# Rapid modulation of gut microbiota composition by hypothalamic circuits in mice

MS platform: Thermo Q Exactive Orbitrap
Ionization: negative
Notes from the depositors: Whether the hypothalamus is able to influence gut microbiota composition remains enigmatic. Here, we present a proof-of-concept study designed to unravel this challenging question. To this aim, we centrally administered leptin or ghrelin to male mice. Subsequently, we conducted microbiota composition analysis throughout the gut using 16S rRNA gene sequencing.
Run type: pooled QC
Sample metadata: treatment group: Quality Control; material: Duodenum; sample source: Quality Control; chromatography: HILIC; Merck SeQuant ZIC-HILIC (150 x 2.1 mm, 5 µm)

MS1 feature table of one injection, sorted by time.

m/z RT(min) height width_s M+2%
190.0188 10.46 2.8e5 19 -
163.0411 10.46 2.2e5 38 -
529.2618 10.46 2.0e5 10 -
229.0485 10.46 2.0e5 10 -
146.0834 10.46 1.8e5 19 -
614.3168 10.46 1.5e5 16 -
218.1038 10.46 1.3e5 32 -
144.9246 10.46 1.2e5 16 -
428.2149 10.46 1.1e5 13 -
100.9470 10.46 1.0e5 13 -
302.1355 10.46 1.0e5 22 -
279.2328 10.46 9.9e4 227 -
236.0778 10.46 9.9e4 25 -
172.0262 10.46 8.5e4 44 -
417.1991 10.46 8.3e4 26 -
157.0377 10.46 8.1e4 54 -
162.0572 10.46 7.7e4 35 -
230.0671 10.46 6.5e4 51 -
137.0368 10.46 6.3e4 80 -
202.0364 10.46 6.2e4 22 -
289.0679 10.46 4.8e4 26 -
109.0420 10.46 4.4e4 38 -
116.9085 10.46 4.3e4 19 -
158.9920 10.46 4.3e4 19 -
205.0657 10.51 4.9e5 13 -
207.9946 10.51 1.9e5 13 -
217.0655 10.51 1.3e5 19 -
277.0861 10.51 1.1e5 13 -
188.0572 10.51 9.3e4 38 -
237.0617 10.51 8.4e4 22 -
210.0705 10.51 7.4e4 41 -
137.0256 10.51 5.2e4 38 -
210.0778 10.51 4.7e4 32 -
401.2911 10.51 4.5e4 16 -
204.0670 10.57 5.6e4 29 -
118.0061 10.62 3.7e4 35 -
120.9290 10.67 8.2e5 19 -
202.8927 10.67 2.8e5 16 -
288.8508 10.67 1.9e5 19 -
290.0647 10.67 1.5e5 13 -
145.9509 10.67 1.5e5 22 -
280.9081 10.67 9.2e4 19 -
214.0490 10.67 5.9e4 16 -
632.7291 10.73 8.9e5 13 -
634.7273 10.73 4.8e5 16 -
286.8533 10.73 3.9e5 19 -
716.6911 10.73 3.7e5 16 -
718.6894 10.73 2.6e5 16 -
300.8779 10.73 2.4e5 16 -
370.8148 10.73 2.3e5 16 -
172.9865 10.73 2.3e5 19 -
384.8395 10.73 2.2e5 13 -
800.6521 10.73 1.9e5 13 -
468.8011 10.73 1.8e5 13 -
132.9630 10.73 1.6e5 16 -
552.7610 10.73 1.6e5 13 -
802.6507 10.73 1.3e5 13 -
372.8123 10.73 1.2e5 16 -
636.7252 10.73 1.1e5 13 -
84.9697 10.73 9.3e4 16 -
364.8700 10.73 9.1e4 16 -
454.7758 10.73 9.1e4 16 -
149.0481 10.73 9.0e4 19 -
456.7732 10.73 7.4e4 13 -
204.8899 10.73 7.4e4 13 -
74.2222 10.73 5.5e4 13 -
194.0500 10.73 4.5e4 41 -
128.9544 10.78 5.1e5 19 -
201.1251 10.78 2.9e5 70 -
128.9213 10.78 2.7e5 16 -
128.9706 10.78 1.1e5 16 -
142.9763 10.78 1.0e5 16 -
216.9176 10.78 7.2e4 16 -
266.9498 10.78 6.6e4 16 -
90.9884 10.78 6.3e4 89 -
254.9311 10.78 5.1e4 16 -
224.0780 10.83 5.4e5 16 -
178.0730 10.83 1.9e5 10 -
185.0939 10.83 1.7e5 16 -
196.9476 10.83 9.5e4 22 -
91.0276 10.89 4.3e5 54 -
208.0832 10.89 4.3e5 22 -
134.0484 10.89 3.0e5 35 -
144.0466 10.89 8.1e4 70 -
231.0987 10.94 1.9e5 10 -
142.0520 10.94 8.6e4 76 -
452.3015 10.94 6.6e4 38 -
191.9956 10.99 4.8e5 13 -
115.0049 10.99 3.2e5 13 -
91.0299 10.99 5.4e4 19 -
227.1406 10.99 4.2e4 29 -
130.0522 11.05 9.2e5 16 -
401.1301 11.05 1.3e5 13 -
229.1559 11.05 9.8e4 77 -
341.1092 11.10 8.6e5 13 -
238.9786 11.10 2.8e5 13 -
558.2893 11.10 2.3e5 10 -
430.2312 11.10 1.8e5 19 -
82.9547 11.10 1.6e5 10 -
144.9930 11.10 1.5e5 22 -
294.0286 11.10 1.2e5 13 -
145.0517 11.10 9.8e4 19 -
169.0516 11.10 9.3e4 25 -
98.9499 11.10 8.0e4 13 -
73.0296 11.10 4.9e4 29 -
183.0052 11.10 4.0e4 25 -
345.1781 11.15 8.8e5 10 -
225.0621 11.15 8.6e5 13 -
105.0205 11.15 7.6e5 19 -
190.0188 11.15 7.5e5 13 -
500.2466 11.15 6.7e5 10 -
173.0100 11.15 6.7e5 13 -
179.0571 11.15 6.2e5 13 -
128.9343 11.15 5.9e5 16 -
140.9873 11.15 5.3e5 16 -
320.0923 11.15 5.2e5 13 -
375.1885 11.15 4.3e5 10 -
122.0594 11.15 4.3e5 9 -
259.0914 11.15 4.2e5 19 -
175.0257 11.15 4.1e5 13 -
433.1939 11.15 3.8e5 16 -
232.9315 11.15 3.7e5 13 -
386.2046 11.15 3.6e5 13 -
68.9957 11.15 3.4e5 22 -
187.9426 11.15 3.1e5 16 -
71.0139 11.15 3.1e5 22 -
165.0413 11.15 3.1e5 13 -
332.1465 11.15 3.1e5 13 -
112.0417 11.15 3.1e5 16 -
154.9997 11.15 3.0e5 13 -
149.0465 11.15 2.4e5 13 -
686.1440 11.15 2.3e5 9 -
119.0493 11.15 2.2e5 9 -
77.0287 11.15 2.1e5 9 -
229.9375 11.15 2.0e5 13 -
164.0574 11.15 2.0e5 9 -
218.9646 11.15 2.0e5 35 -
191.0206 11.15 2.0e5 16 -
172.9587 11.15 1.9e5 16 -
302.0468 11.15 1.8e5 13 -
372.1893 11.15 1.7e5 13 -
147.0310 11.15 1.7e5 22 -
171.0786 11.15 1.7e5 16 -
301.1516 11.15 1.7e5 16 -
203.9372 11.15 1.6e5 19 -
432.2100 11.15 1.6e5 9 -
286.1408 11.15 1.5e5 9 -
315.1677 11.15 1.4e5 22 -
205.0359 11.15 1.2e5 32 -
130.9313 11.15 1.1e5 25 -
152.9969 11.15 1.0e5 22 -
402.1999 11.15 9.8e4 22 -
72.9932 11.15 9.3e4 25 -
168.9822 11.15 8.0e4 22 -
135.9722 11.15 7.7e4 25 -
233.9303 11.15 6.5e4 22 -
84.0097 11.15 6.0e4 22 -
144.0313 11.15 5.6e4 22 -
120.0138 11.15 5.1e4 25 -
237.0883 11.21 6.5e5 13 -
90.9813 11.21 3.9e5 32 -
133.0086 11.21 1.6e5 22 -
159.0675 11.21 5.5e4 25 -
401.2910 11.21 5.3e4 25 -
133.0267 11.21 4.4e4 19 -
214.0241 11.26 4.4e5 9 -
182.9967 11.26 1.2e5 61 -
92.0106 11.26 9.2e4 42 -
469.2414 11.26 8.2e4 19 -
92.0351 11.26 5.6e4 22 -
281.2485 11.26 3.8e4 22 -
173.0940 11.31 3.0e5 16 -
346.1621 11.31 1.9e5 16 -
144.0677 11.31 9.7e4 35 -
230.1150 11.36 1.7e5 13 -
273.0198 11.36 1.3e5 32 -
66.0097 11.36 1.1e5 38 -
90.9859 11.36 5.3e4 13 -
115.0414 11.36 5.1e4 38 -
187.1096 11.42 6.2e5 13 -
245.9842 11.42 4.8e5 13 -
90.9805 11.42 3.7e5 10 -
68.9958 11.42 3.5e5 26 -
361.1731 11.42 3.4e5 10 -
86.0000 11.42 2.5e5 38 -
182.9978 11.42 1.6e5 19 -
254.9816 11.42 1.5e5 25 -
460.2047 11.42 9.1e4 19 -
90.9890 11.42 4.8e4 13 -
135.0323 11.47 6.5e5 58 -
178.9737 11.47 5.2e5 19 -
112.9806 11.52 3.8e5 23 -
186.0391 11.52 2.7e5 16 -
246.9599 11.52 2.0e5 19 -
102.9579 11.58 8.5e5 23 -
792.8620 11.58 7.2e5 16 -
690.8812 11.58 4.7e5 16 -
157.0129 11.58 3.8e5 29 -
860.8503 11.58 3.7e5 13 -
104.9551 11.58 3.3e5 19 -
127.0026 11.58 3.3e5 23 -
522.9136 11.58 2.2e5 16 -
758.8699 11.58 2.1e5 16 -
170.9453 11.58 1.7e5 23 -
602.9126 11.58 1.6e5 16 -
84.9912 11.58 1.6e5 29 -
534.9249 11.58 1.1e5 16 -
91.9908 11.58 1.0e5 45 -
92.0106 11.58 8.1e4 19 -
156.0291 11.58 7.7e4 23 -
346.0560 11.63 8.3e5 35 -
486.0149 11.63 7.8e5 13 -
414.0433 11.63 4.7e5 13 -
113.0190 11.63 3.9e5 19 -
482.0299 11.63 2.8e5 13 -
248.9778 11.63 1.4e5 16 -
113.0020 11.63 1.0e5 16 -
194.9893 11.63 9.1e4 32 -
172.9420 11.63 6.6e4 19 -
181.0385 11.63 6.2e4 45 -
180.9092 11.63 4.6e4 16 -
455.1015 11.69 7.3e5 10 -
523.0883 11.69 4.2e5 13 -
112.9934 11.69 2.8e5 19 -
112.9794 11.69 1.8e5 23 -
550.0169 11.69 1.3e5 13 -
375.2755 11.69 8.2e4 67 -
144.9246 11.69 6.9e4 26 -
222.9841 11.74 7.7e4 26 -
484.9982 11.79 4.4e5 10 -
391.0164 11.79 4.3e5 13 -
228.0814 11.79 2.3e5 10 -
201.0023 11.79 5.8e4 64 -
267.0718 11.79 4.4e4 22 -
417.0114 11.85 5.8e5 13 -
228.9989 11.85 2.0e5 26 -
127.0526 11.85 1.8e5 13 -
264.9342 11.85 4.2e4 16 -
199.9700 11.90 3.5e5 13 -
261.0226 11.90 9.3e4 13 -
129.9770 11.95 6.7e5 16 -
74.0249 11.95 6.3e5 26 -
68.9958 11.95 3.5e5 22 -
71.0139 11.95 1.7e5 19 -
229.0047 11.95 8.0e4 19 -
173.0940 11.95 7.5e4 19 -
113.0369 12.01 7.8e5 10 -
193.0360 12.01 5.1e5 26 -
114.0208 12.01 3.3e5 13 -
216.0242 12.01 2.9e5 13 -
164.0398 12.01 2.2e5 13 -
240.0104 12.01 2.1e5 10 -
226.0395 12.01 1.8e5 13 -
132.0443 12.01 1.6e5 13 -
91.0142 12.01 1.5e5 32 -
358.1736 12.01 1.2e5 13 -
182.9969 12.01 1.1e5 74 -
91.0200 12.01 8.7e4 71 -
514.2834 12.01 7.2e4 84 -
308.0987 12.01 7.0e4 35 -
331.1623 12.01 6.5e4 16 -
108.0435 12.06 8.4e5 13 -
217.0834 12.06 4.7e5 16 -
201.0888 12.06 3.7e5 10 -
238.9942 12.06 2.8e5 16 -
154.9997 12.06 1.1e5 83 -
345.1780 12.06 8.9e4 13 -
72.0091 12.06 6.7e4 16 -
126.9062 12.06 5.1e4 35 -
77.0287 12.06 2.7e4 19 -
115.0049 12.11 5.6e5 26 -
200.0184 12.11 4.0e5 16 -
131.0362 12.11 3.9e5 13 -
217.0081 12.11 1.2e5 13 -
162.9835 12.11 6.4e4 93 -
91.0976 12.11 4.2e4 32 -
207.0451 12.17 4.8e5 13 -
505.2254 12.17 3.0e5 13 -
221.9999 12.17 1.8e5 19 -
246.1096 12.17 1.7e5 13 -
432.2103 12.17 7.1e4 19 -
289.9866 12.17 6.2e4 16 -
78.9591 12.17 4.3e4 13 -
516.1879 12.17 2.8e4 22 -
90.9805 12.22 3.7e5 26 -
128.9609 12.22 3.4e5 100 -
361.1729 12.22 2.3e5 13 -
347.1572 12.22 2.2e5 13 -
550.1697 12.22 1.1e5 10 -
304.1151 12.22 1.1e5 13 -
432.1738 12.22 1.1e5 13 -
316.9478 12.22 7.8e4 19 -
617.1567 12.22 6.8e4 26 -
157.9773 12.22 6.5e4 29 -
302.1361 12.22 5.5e4 16 -
345.1419 12.22 5.4e4 19 -
306.9809 12.22 4.5e4 26 -
84.9436 12.22 3.5e4 39 -
216.0992 12.27 5.5e5 13 -
290.1355 12.27 2.2e5 13 -
218.9643 12.27 1.8e5 55 -
540.2299 12.27 1.5e5 13 -
229.0121 12.27 1.2e5 22 -
92.0107 12.27 9.8e4 58 -
235.9264 12.27 9.1e4 16 -
418.1944 12.27 6.8e4 29 -
388.1841 12.27 5.0e4 32 -
197.0562 12.27 2.1e4 26 -
202.0840 12.33 6.7e5 10 -
68.9957 12.33 4.3e5 22 -
242.0520 12.33 6.9e4 16 -
187.0088 12.33 4.6e4 16 -
172.0988 12.33 4.6e4 26 -
88.0045 12.33 3.9e4 19 -
125.0368 12.33 3.2e4 23 -
82.9466 12.33 3.1e4 35 -
187.0732 12.33 2.5e4 23 -
146.9671 12.38 7.7e5 26 -
317.1466 12.38 7.5e5 13 -
247.0935 12.38 5.3e5 13 -
435.1192 12.38 3.9e5 10 -
142.9828 12.38 1.6e5 26 -
172.9587 12.38 1.6e5 26 -
380.1428 12.38 1.5e5 19 -
347.0400 12.38 1.4e5 13 -
159.9730 12.38 5.3e4 26 -
140.9873 12.43 5.1e5 93 -
230.0341 12.43 2.9e5 13 -
203.0680 12.43 2.6e5 16 -
235.9538 12.43 2.1e5 26 -
188.9825 12.43 1.8e5 19 -
130.9312 12.43 1.2e5 84 -
178.9781 12.43 1.2e5 87 -
436.1504 12.43 9.3e4 16 -
208.9351 12.43 9.0e4 26 -
135.9721 12.43 7.6e4 84 -
226.9968 12.43 6.9e4 45 -
84.0096 12.43 5.0e4 87 -
185.0574 12.43 4.5e4 13 -
197.9639 12.43 3.9e4 16 -
264.9341 12.43 3.7e4 19 -
303.0834 12.43 3.2e4 26 -
117.0206 12.49 8.6e5 74 -
526.2141 12.49 1.7e5 10 -
145.0517 12.49 1.1e5 64 -
229.0046 12.49 9.6e4 55 -
243.0596 12.49 9.1e4 16 -
344.1579 12.49 6.0e4 19 -
391.1834 12.49 5.9e4 13 -
159.0673 12.49 5.7e4 51 -
203.9372 12.49 5.3e4 80 -
141.0205 12.49 3.7e4 32 -
168.9821 12.49 3.4e4 80 -
118.0061 12.49 3.3e4 36 -
173.0829 12.49 3.1e4 16 -
549.1660 12.54 5.4e5 13 -
300.0488 12.54 3.9e5 13 -
331.1261 12.54 2.2e5 13 -
404.1783 12.54 1.4e5 13 -
561.2533 12.54 8.1e4 19 -
163.0412 12.54 4.3e4 109 -
242.0761 12.60 6.5e5 13 -
68.9958 12.60 4.4e5 19 -
233.0781 12.60 2.4e5 13 -
116.0729 12.60 2.3e5 19 -
304.1147 12.60 1.1e5 23 -
91.9908 12.60 6.5e4 80 -
137.1057 12.60 6.2e4 36 -
224.0781 12.60 5.3e4 42 -
129.0319 12.60 5.0e4 32 -
174.0996 12.60 4.9e4 16 -
82.9466 12.60 3.8e4 26 -
210.0705 12.60 3.2e4 45 -
135.0324 12.65 5.9e5 58 -
91.0223 12.65 8.6e4 29 -
303.1309 12.65 7.7e4 29 -
138.0320 12.65 4.5e4 55 -
156.9917 12.65 3.6e4 48 -
308.0918 12.65 3.2e4 13 -
90.9810 12.70 4.3e5 20 -
86.0000 12.70 3.3e5 93 -
91.0288 12.70 2.0e5 16 -
182.9807 12.70 9.3e4 80 -
78.9582 12.70 5.2e4 32 -
496.3244 12.70 4.0e4 23 -
282.0358 12.76 7.4e5 13 -
246.1095 12.76 4.9e5 13 -
451.2672 12.76 3.8e5 13 -
78.9583 12.76 2.5e5 13 -
487.2155 12.76 2.5e5 13 -
140.0128 12.76 1.5e5 19 -
152.9970 12.76 7.4e4 23 -
232.0941 12.81 6.3e5 13 -
274.1041 12.81 3.6e5 13 -
312.0253 12.81 3.0e5 10 -
276.1199 12.81 2.5e5 16 -
505.2254 12.81 6.8e4 13 -
423.2751 12.81 6.2e4 84 -
136.0528 12.81 2.9e4 36 -
133.0207 12.87 2.3e5 42 -
